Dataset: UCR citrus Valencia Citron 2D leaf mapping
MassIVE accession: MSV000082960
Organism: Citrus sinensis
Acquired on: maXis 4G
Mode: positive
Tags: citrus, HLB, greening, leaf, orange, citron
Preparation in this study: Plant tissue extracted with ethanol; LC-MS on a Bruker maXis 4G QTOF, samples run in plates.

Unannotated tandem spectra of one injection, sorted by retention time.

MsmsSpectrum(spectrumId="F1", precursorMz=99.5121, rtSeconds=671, mz_array=np.array([78.9994,80.5487,88.5058,90.5070,97.0100,98.0061,99.5111]), intensity_array=np.array([280,169,347,373,1000,381,365]))

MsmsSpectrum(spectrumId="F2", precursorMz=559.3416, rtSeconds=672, mz_array=np.array([161.1321,189.0153,222.1458,228.8707,258.9593,271.0892,279.1384,283.0999,324.1160,325.0695,325.1452,339.1620,354.2162,381.1521,381.2062,381.2921,382.1996,392.1034,461.8627,556.6805,557.3970,559.3418]), intensity_array=np.array([38,41,38,45,48,43,43,65,41,56,130,126,54,75,1000,41,151,43,53,40,47,76]))

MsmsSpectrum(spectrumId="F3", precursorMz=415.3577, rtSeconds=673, mz_array=np.array([81.0711,83.0872,109.0992,117.0691,130.0785,135.1176,141.0670,147.1133,148.0908,160.0883,161.1321,163.0668,175.1146,195.1443,230.1580,394.7216,395.7422,397.3492,398.3387,401.8184,403.7489,415.3609]), intensity_array=np.array([61,77,63,61,65,65,75,110,70,63,68,63,68,86,68,110,96,107,122,63,61,1000]))

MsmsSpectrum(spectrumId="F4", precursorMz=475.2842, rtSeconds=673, mz_array=np.array([121.1006,133.0992,147.1157,149.1338,161.1331,201.0529,203.0357,215.0427,215.0642,257.0799,259.0961,271.0950,273.1123,297.1120,298.1091,313.1429,314.1498,325.1345,337.1428,419.2259,420.2225,475.2831]), intensity_array=np.array([27,47,34,41,29,37,60,27,26,253,141,67,42,82,29,699,108,42,27,54,47,1000]))

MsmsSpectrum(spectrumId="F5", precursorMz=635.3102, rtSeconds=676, mz_array=np.array([80.9525,111.0881,167.0623,181.0796,250.1635,252.1713,267.0551,310.1069,311.0512,324.0859,338.1034,339.1071,340.1121,345.2560,390.1372,441.2581,497.2334,575.2038,589.2678,590.2939,591.2693,635.3152]), intensity_array=np.array([87,76,78,78,76,565,89,753,78,89,1000,281,140,92,89,103,89,85,677,197,96,950]))

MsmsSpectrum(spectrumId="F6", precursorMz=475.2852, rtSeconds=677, mz_array=np.array([203.0330,215.0347,217.0495,228.1871,229.0521,257.0793,259.0945,260.0968,269.0759,271.0972,284.8167,297.1129,309.1084,313.1422,314.1465,315.1505,350.1453,419.2138,472.2579,472.7532,473.0407,475.2821]), intensity_array=np.array([35,60,46,28,27,59,131,35,50,84,29,51,32,753,211,35,34,73,57,29,34,1000]))

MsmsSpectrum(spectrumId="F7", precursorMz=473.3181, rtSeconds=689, mz_array=np.array([145.0996,147.1189,205.0055,215.0372,222.1282,249.0719,305.1260,306.1310,316.1227,327.8156,352.7614,361.1473,361.1905,361.2404,362.1960,402.7386,410.9886,417.2543,418.2566,428.6746,445.1109,473.3176]), intensity_array=np.array([62,58,67,85,74,265,389,115,53,62,62,108,1000,55,157,53,65,562,99,58,53,583]))

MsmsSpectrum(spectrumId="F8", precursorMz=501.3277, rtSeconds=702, mz_array=np.array([163.9025,194.0672,196.2305,218.1030,220.1084,227.1403,229.0828,234.1261,235.0737,235.1348,239.0985,250.1201,250.1601,251.1586,252.1786,269.0801,301.1882,318.2219,337.1616,439.4681,477.0655,501.3291]), intensity_array=np.array([47,69,47,50,122,42,72,161,67,137,47,64,1000,231,49,52,44,79,54,44,50,57]))

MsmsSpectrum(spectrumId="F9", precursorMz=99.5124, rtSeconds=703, mz_array=np.array([79.0020,88.0048,97.0118]), intensity_array=np.array([183,542,1000]))

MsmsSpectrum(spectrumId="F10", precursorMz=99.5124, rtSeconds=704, mz_array=np.array([88.0044,96.0116,97.0101,98.0064]), intensity_array=np.array([439,143,1000,286]))

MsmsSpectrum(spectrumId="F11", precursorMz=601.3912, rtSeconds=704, mz_array=np.array([97.0650,127.1149,141.1618,201.0890,203.1834,244.0683,246.1221,263.1271,283.0858,293.1482,307.1292,313.1433,327.1673,339.1580,353.2095,368.7059,381.2068,382.2079,383.2056,456.3563,470.1152,601.3868]), intensity_array=np.array([36,32,30,39,50,33,30,32,32,33,38,53,30,95,43,36,1000,176,36,38,39,506]))

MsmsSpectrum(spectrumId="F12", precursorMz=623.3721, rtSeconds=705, mz_array=np.array([125.0938,171.1336,190.8890,229.0822,250.0213,269.9421,274.9292,284.8093,291.1922,329.1287,385.2607,403.1884,404.1106,404.1831,405.1948,421.2048,445.2115,495.4717,540.0095,558.0522,578.5018,623.3691]), intensity_array=np.array([62,71,92,77,68,77,65,104,77,89,71,1000,62,157,118,80,68,80,107,77,77,521]))

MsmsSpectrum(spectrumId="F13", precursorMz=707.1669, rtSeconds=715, mz_array=np.array([87.0445,208.9115,223.0677,225.0437,226.0505,227.0502,241.0962,283.1081,299.0617,300.0686,301.0564,355.0647,371.0979,373.0958,375.0944,431.0892,445.1161,447.1325,577.5214,692.6957,705.4540,707.1678]), intensity_array=np.array([42,28,50,45,30,28,37,27,34,47,50,28,62,48,45,39,35,36,41,48,47,1000]))

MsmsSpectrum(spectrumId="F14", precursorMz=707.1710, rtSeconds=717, mz_array=np.array([87.0439,148.9250,150.0901,175.1300,223.0686,225.0344,247.0861,299.0539,337.1207,345.2505,371.0981,373.0922,374.0941,445.1048,446.1268,447.1027,464.6939,467.3771,538.0989,577.5235,643.9933,707.1683]), intensity_array=np.array([50,33,45,59,90,40,33,46,37,39,77,37,37,35,37,70,42,41,40,35,35,1000]))

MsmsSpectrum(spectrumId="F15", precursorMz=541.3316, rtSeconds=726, mz_array=np.array([161.1336,216.0362,229.0473,245.0839,257.0797,259.1010,271.0963,277.8690,297.1150,298.1166,311.9595,312.1352,313.1433,314.1214,314.1450,381.1598,381.2026,382.2062,391.0261,446.7209,538.3168,541.3280]), intensity_array=np.array([239,55,63,53,207,64,125,47,85,77,54,50,1000,50,149,82,194,66,44,54,48,229]))

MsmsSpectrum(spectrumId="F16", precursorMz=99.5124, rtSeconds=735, mz_array=np.array([74.9438,87.9993,89.0014,97.0108]), intensity_array=np.array([137,116,112,1000]))

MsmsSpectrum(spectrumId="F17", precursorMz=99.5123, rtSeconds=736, mz_array=np.array([88.0042,97.0099,98.0068]), intensity_array=np.array([168,1000,88]))

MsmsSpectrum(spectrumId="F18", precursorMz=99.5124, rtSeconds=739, mz_array=np.array([88.0041,97.0060,98.0076]), intensity_array=np.array([918,820,1000]))

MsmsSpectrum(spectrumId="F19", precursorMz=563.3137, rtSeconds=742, mz_array=np.array([132.0370,142.1636,145.1062,149.1311,161.1782,226.9427,242.8622,288.8211,342.8343,390.8769,403.1342,403.1899,403.3128,404.1891,406.7566,413.3018,421.2035,446.7229,526.4501,560.7072,561.3519,563.3117]), intensity_array=np.array([19,20,15,30,18,15,16,15,16,16,20,530,26,67,15,19,15,36,18,16,21,1000]))

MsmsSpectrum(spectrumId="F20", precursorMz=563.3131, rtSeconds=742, mz_array=np.array([135.9662,205.7950,246.0690,282.2889,324.8585,403.0843,403.1382,403.1887,404.1102,404.1917,405.1979,407.8816,421.1904,451.7336,463.1540,463.4610,476.0203,486.5712,553.2520,561.3178,561.5096,563.3145]), intensity_array=np.array([9,12,9,11,9,12,10,438,9,89,16,9,23,10,16,10,10,10,9,10,9,1000]))

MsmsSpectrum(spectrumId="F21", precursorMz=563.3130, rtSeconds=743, mz_array=np.array([142.9995,147.1168,188.1060,241.9915,282.2802,300.8054,307.1441,321.2256,403.1116,403.1326,403.1868,404.1552,404.1921,405.1942,421.2137,422.2057,513.5246,556.6682,560.3035,560.5195,561.3195,563.3130]), intensity_array=np.array([10,10,9,10,10,9,10,13,15,15,518,20,111,20,9,14,10,10,12,14,17,1000]))

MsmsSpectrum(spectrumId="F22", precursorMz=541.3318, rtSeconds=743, mz_array=np.array([81.0677,183.0782,202.1000,208.9134,241.0876,251.0483,269.8033,281.1507,283.0992,297.1489,313.1387,325.1452,326.1499,339.1632,341.1577,353.2103,381.2059,381.2582,382.2116,383.2179,384.2112,541.3306]), intensity_array=np.array([24,17,18,23,34,18,18,18,18,30,21,127,44,78,19,53,1000,22,317,49,23,579]))

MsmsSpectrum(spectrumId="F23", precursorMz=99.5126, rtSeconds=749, mz_array=np.array([74.9406,78.9983,87.0056,88.0028,92.9462,97.0098]), intensity_array=np.array([153,135,116,233,158,1000]))

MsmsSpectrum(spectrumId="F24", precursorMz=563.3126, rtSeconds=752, mz_array=np.array([121.1031,184.8957,189.0374,255.8547,303.8362,309.8431,342.8377,343.0291,403.0610,403.1878,404.1899,405.1969,421.2053,444.7051,473.8372,490.0294,515.3190,515.6852,523.8034,560.4094,561.3322,563.3154]), intensity_array=np.array([28,34,30,29,32,30,30,29,36,693,229,37,36,30,34,33,44,30,29,37,54,1000]))

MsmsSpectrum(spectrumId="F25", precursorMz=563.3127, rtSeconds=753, mz_array=np.array([80.9500,90.9694,120.0899,162.9089,163.1488,184.8906,198.8588,226.9497,255.0668,311.3083,323.0167,329.1906,396.0281,397.2510,403.1859,404.1886,433.2136,460.7564,483.7028,560.5315,561.3292,563.3131]), intensity_array=np.array([49,33,39,31,61,51,38,33,32,36,44,31,44,31,512,148,34,37,36,44,31,1000]))

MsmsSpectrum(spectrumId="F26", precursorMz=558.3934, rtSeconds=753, mz_array=np.array([81.0669,91.0595,107.9590,121.0262,150.0526,161.1308,163.1454,166.0499,167.0562,206.1537,219.0938,234.1176,272.7245,304.3386,328.1866,333.9579,342.7665,396.2549,397.2513,398.2575,482.7557,558.3985]), intensity_array=np.array([107,79,79,221,75,97,93,586,67,81,63,118,63,73,170,65,77,1000,250,71,75,667]))

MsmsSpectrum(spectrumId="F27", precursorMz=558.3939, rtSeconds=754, mz_array=np.array([81.0684,90.9731,93.0749,120.8973,121.0269,132.0454,150.0529,161.1308,166.0493,189.1187,190.9003,203.1815,240.0707,302.8222,328.1867,329.1910,396.2047,396.2525,397.2495,403.1877,538.5020,558.3958]), intensity_array=np.array([68,55,87,70,262,68,205,81,552,75,92,60,60,62,228,66,68,1000,79,107,75,465]))

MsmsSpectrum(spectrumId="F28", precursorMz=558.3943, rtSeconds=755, mz_array=np.array([81.0702,82.9460,93.0738,121.0297,150.0536,163.1497,166.0481,175.1146,234.1163,264.1646,328.1926,342.7768,370.8021,396.2514,396.3369,397.2481,397.3480,491.7378,530.6879,541.0554,552.7115,558.3989]), intensity_array=np.array([157,160,85,591,167,94,538,88,164,129,138,91,91,676,120,141,179,88,85,110,88,1000]))

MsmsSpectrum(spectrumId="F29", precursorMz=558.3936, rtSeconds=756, mz_array=np.array([121.0287,121.1000,161.1353,166.0514,167.0544,184.8900,280.8108,298.1824,328.1891,329.1856,342.7783,382.4266,388.8463,388.8722,396.2513,397.2530,406.0082,447.8192,450.7668,470.6992,490.6658,558.3952]), intensity_array=np.array([488,75,78,730,177,164,78,75,225,82,140,96,85,123,525,273,89,102,82,89,89,1000]))

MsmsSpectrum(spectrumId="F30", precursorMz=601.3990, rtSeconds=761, mz_array=np.array([208.9480,241.1185,262.1257,262.9437,272.8520,290.8295,294.0826,296.2883,302.8278,330.8443,337.1388,355.0375,381.1964,411.3528,412.3516,430.9230,511.6768,517.3337,543.2950,565.3272,578.9900,601.3988]), intensity_array=np.array([91,106,122,98,87,94,94,87,122,94,102,130,106,134,102,114,130,91,122,1000,91,244]))

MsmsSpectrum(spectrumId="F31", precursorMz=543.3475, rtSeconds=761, mz_array=np.array([87.0429,90.9771,113.0613,140.0738,180.9703,206.8651,215.0397,215.0705,239.1685,271.0948,308.8820,313.1414,325.1424,339.1622,349.1519,381.1406,381.2054,382.2040,492.4408,501.2879,541.4619,543.3459]), intensity_array=np.array([52,97,45,47,52,42,62,50,52,70,50,87,187,58,67,43,726,199,57,50,43,1000]))

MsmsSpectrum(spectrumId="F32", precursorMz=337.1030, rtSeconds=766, mz_array=np.array([111.1179,149.1034,168.0684,181.0366,184.8587,186.8773,203.0892,224.1235,251.0724,280.1285,294.0851,332.8876,335.2531,337.1066]), intensity_array=np.array([60,74,85,51,74,80,60,57,71,48,80,71,80,1000]))

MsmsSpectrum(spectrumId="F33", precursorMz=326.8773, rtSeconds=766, mz_array=np.array([90.9774,158.9624,159.9599,163.1591,184.9835,211.0842,222.8642,224.1058,233.8958,239.0676,243.8781,261.8905,262.8919,263.8918,264.8924,271.0966,272.0920,279.9047,281.8995,284.1513,285.1127,297.1066]), intensity_array=np.array([345,584,310,274,336,283,292,265,354,982,354,920,531,1000,460,681,274,469,761,327,292,319]))

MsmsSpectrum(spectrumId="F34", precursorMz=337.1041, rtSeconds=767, mz_array=np.array([82.0588,107.9642,182.8889,182.9639,197.0468,208.1735,208.9091,218.9115,230.0927,262.1264,290.8838,311.8861,318.1340,335.1891,337.1005]), intensity_array=np.array([133,83,137,108,112,116,95,120,149,100,54,91,83,112,1000]))

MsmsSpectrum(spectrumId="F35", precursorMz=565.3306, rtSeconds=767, mz_array=np.array([123.0822,131.0276,226.9486,247.0476,286.9611,287.0194,296.8973,299.3087,305.6918,310.3057,310.8205,402.7707,403.1917,404.1951,416.7370,426.0318,430.7811,495.2500,495.8825,563.3563,563.5328,565.3326]), intensity_array=np.array([29,29,36,24,24,24,33,26,26,24,25,26,111,26,36,29,37,32,45,38,25,1000]))

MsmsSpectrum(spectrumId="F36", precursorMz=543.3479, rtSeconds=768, mz_array=np.array([80.9508,135.0406,150.1377,185.8633,189.0559,203.0316,241.0867,260.9601,262.8777,267.0954,268.9625,285.1488,292.1400,299.2244,325.1382,353.2109,381.2054,382.2104,522.4991,524.3619,541.1292,543.3451]), intensity_array=np.array([51,47,38,39,42,36,80,40,44,70,70,39,39,40,93,94,1000,257,38,39,40,778]))

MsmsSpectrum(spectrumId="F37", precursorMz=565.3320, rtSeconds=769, mz_array=np.array([81.0284,90.9797,109.0995,116.0911,125.0554,191.1844,226.9565,282.2716,310.3177,311.3127,338.0914,346.8188,368.9858,403.1899,421.2079,430.9217,473.7117,482.6898,498.7688,533.2543,550.6883,565.3307]), intensity_array=np.array([25,27,23,34,24,32,61,35,26,41,22,23,21,60,23,23,25,23,23,30,23,1000]))

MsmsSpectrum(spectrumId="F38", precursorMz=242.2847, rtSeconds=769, mz_array=np.array([90.9830,97.1030,141.0639,141.9331,145.0657,170.0814,173.0561,184.8938,187.0371,189.0561,197.9866,199.2265,202.0621,216.1442,220.8732,225.1434,227.0825,233.9049,242.2862]), intensity_array=np.array([49,68,73,84,71,46,65,49,68,231,166,49,76,46,43,114,84,52,1000]))

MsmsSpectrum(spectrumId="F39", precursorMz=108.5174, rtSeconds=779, mz_array=np.array([97.9569]), intensity_array=np.array([1000]))

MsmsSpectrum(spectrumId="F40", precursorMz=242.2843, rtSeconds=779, mz_array=np.array([90.9765,97.1051,133.9765,145.0982,161.9700,166.0879,173.0531,175.0388,175.9491,178.9588,184.8882,188.0659,198.9796,200.1974,201.0560,202.1119,203.0645,213.0557,223.0110,227.0576]), intensity_array=np.array([691,364,1000,382,400,509,218,346,418,309,418,528,437,455,764,509,727,236,637,328]))

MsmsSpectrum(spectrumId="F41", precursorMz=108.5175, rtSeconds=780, mz_array=np.array([99.5104,108.5165]), intensity_array=np.array([1000,871]))

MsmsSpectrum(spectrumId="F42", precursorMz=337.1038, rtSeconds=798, mz_array=np.array([107.9643,200.8636,252.8750,268.1174,276.2290,308.8928,311.8649,318.1372,320.1194,335.1429,337.1064]), intensity_array=np.array([131,56,131,126,71,111,116,86,91,91,1000]))

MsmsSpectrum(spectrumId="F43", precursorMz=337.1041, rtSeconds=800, mz_array=np.array([123.1132,140.1087,165.9102,174.0892,204.8657,205.8821,235.1666,248.1302,249.0087,289.8767,333.0210,335.1894,337.1036]), intensity_array=np.array([65,68,50,68,74,94,50,74,35,68,41,53,1000]))

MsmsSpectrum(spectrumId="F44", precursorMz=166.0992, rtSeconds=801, mz_array=np.array([80.9449,83.0576,108.9390,121.9640,122.0693,124.0860,125.0672,125.0883,125.9965,136.1017,147.0873,150.0588,151.1141,166.0974]), intensity_array=np.array([117,258,47,53,60,294,144,151,67,77,57,64,107,1000]))

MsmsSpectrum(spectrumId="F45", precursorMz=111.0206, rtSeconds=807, mz_array=np.array([87.0069,88.0049,93.0445,97.0102,97.1350,98.0090,106.0149,107.0136,108.0591,109.0197,111.0209]), intensity_array=np.array([73,534,79,1000,99,291,775,60,52,202,131]))

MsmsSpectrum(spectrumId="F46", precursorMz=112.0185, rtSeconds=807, mz_array=np.array([88.0047,89.0019,95.0622,97.0100,98.0069,100.0156,101.0064,105.9792,106.0144,107.0124,108.0133,108.9903,109.0194,110.0713,112.0204]), intensity_array=np.array([297,161,44,1000,498,82,63,65,577,188,56,56,86,40,48]))

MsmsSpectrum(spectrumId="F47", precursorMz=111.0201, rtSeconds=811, mz_array=np.array([79.0017,88.0041,93.0004,97.0098,97.9491,98.0048,106.0140,107.0126,109.0192,111.0201]), intensity_array=np.array([168,351,123,1000,49,37,594,125,329,204]))

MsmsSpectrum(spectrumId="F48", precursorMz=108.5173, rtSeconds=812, mz_array=np.array([87.9956]), intensity_array=np.array([1000]))

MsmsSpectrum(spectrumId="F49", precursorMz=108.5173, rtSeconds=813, mz_array=np.array([98.4227,98.7409,99.5148,108.5174]), intensity_array=np.array([964,500,822,1000]))

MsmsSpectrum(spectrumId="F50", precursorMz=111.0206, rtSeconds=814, mz_array=np.array([78.9987,84.0553,88.0052,88.9956,97.0094,98.0066,102.9569,106.0148,107.0055,108.9877,109.0195,111.0223]), intensity_array=np.array([81,71,451,63,1000,177,40,737,61,33,208,84]))

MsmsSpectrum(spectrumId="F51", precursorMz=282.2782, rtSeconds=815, mz_array=np.array([80.9458,90.9736,97.1060,125.1277,148.9277,149.0434,164.1569,203.8890,217.0487,222.7782,223.1327,228.8893,233.8999,236.8682,238.8812,239.0895,240.2288,240.2818,243.8771,263.8905,280.2742,282.2822]), intensity_array=np.array([97,89,93,102,111,84,102,106,111,128,80,84,75,115,97,102,89,168,75,89,111,1000]))

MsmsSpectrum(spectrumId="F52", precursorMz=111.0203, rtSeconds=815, mz_array=np.array([88.0041,89.9393,89.9953,97.0096,98.0046,101.0485,106.0157,106.1250,107.0129,109.0167]), intensity_array=np.array([469,36,65,1000,143,29,544,49,151,60]))

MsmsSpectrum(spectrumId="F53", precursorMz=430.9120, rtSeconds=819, mz_array=np.array([90.9768,98.0692,158.9659,182.8648,184.8835,190.9024,191.0935,203.0612,226.9155,226.9498,238.9039,252.8745,256.8972,318.0283,319.1299,348.0750,362.9330,387.0771,387.1553,396.9805,411.3883,428.0614]), intensity_array=np.array([693,109,376,139,213,124,134,173,163,1000,129,441,134,119,144,109,134,129,129,114,114,124]))

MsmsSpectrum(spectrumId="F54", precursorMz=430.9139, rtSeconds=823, mz_array=np.array([90.9759,95.0175,158.9621,190.9007,203.0520,225.8776,226.9541,228.9578,232.0801,246.8935,258.8918,261.0436,275.0401,294.9356,303.8231,382.9648,388.8458,400.7953,428.8823,428.9688,429.1761,429.2887]), intensity_array=np.array([160,121,359,134,95,117,1000,78,108,82,91,82,91,151,139,125,121,78,82,82,113,190]))

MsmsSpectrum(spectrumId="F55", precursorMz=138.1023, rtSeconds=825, mz_array=np.array([95.0881,116.9704,118.9716,120.0510,121.0775,122.0993,134.9865,138.0995]), intensity_array=np.array([70,35,42,84,51,84,60,1000]))

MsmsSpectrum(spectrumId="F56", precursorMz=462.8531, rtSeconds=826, mz_array=np.array([90.9736,124.8901,152.0660,158.9626,184.8851,226.9507,243.9387,262.8634,268.9986,284.8161,291.0072,293.9781,297.1665,306.8661,309.2000,326.8548,356.8676,400.8470,415.8263,418.9416,418.9993,461.3474]), intensity_array=np.array([146,53,65,444,84,1000,78,65,81,62,75,71,65,75,59,53,121,78,56,65,59,84]))

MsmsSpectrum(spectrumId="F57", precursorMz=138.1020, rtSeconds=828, mz_array=np.array([80.9477,119.9573,121.0920,138.1043]), intensity_array=np.array([111,74,64,1000]))

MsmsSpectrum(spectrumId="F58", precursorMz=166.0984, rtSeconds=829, mz_array=np.array([80.9483,84.0419,84.0569,108.0731,123.0650,124.0867,125.0822,125.1041,125.9887,166.1013]), intensity_array=np.array([84,88,68,39,94,506,422,104,107,1000]))

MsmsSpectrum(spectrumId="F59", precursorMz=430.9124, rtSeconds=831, mz_array=np.array([90.9547,90.9775,149.0901,158.9632,171.0629,177.0799,203.9018,213.0114,226.9483,227.9839,250.8807,289.1762,293.1733,306.9938,315.1218,324.9691,326.9649,362.9428,409.8293,429.3042,429.3472]), intensity_array=np.array([84,344,95,168,91,112,112,56,1000,67,56,60,60,70,49,70,46,98,77,109,126]))

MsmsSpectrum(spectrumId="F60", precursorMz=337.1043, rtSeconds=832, mz_array=np.array([82.9431,107.0499,125.0897,140.9722,167.0455,167.0725,190.9016,198.9916,202.1205,222.9135,269.8580,305.9890,311.8914,335.1876,337.1058]), intensity_array=np.array([33,81,60,48,27,58,31,65,58,35,35,38,44,40,1000]))
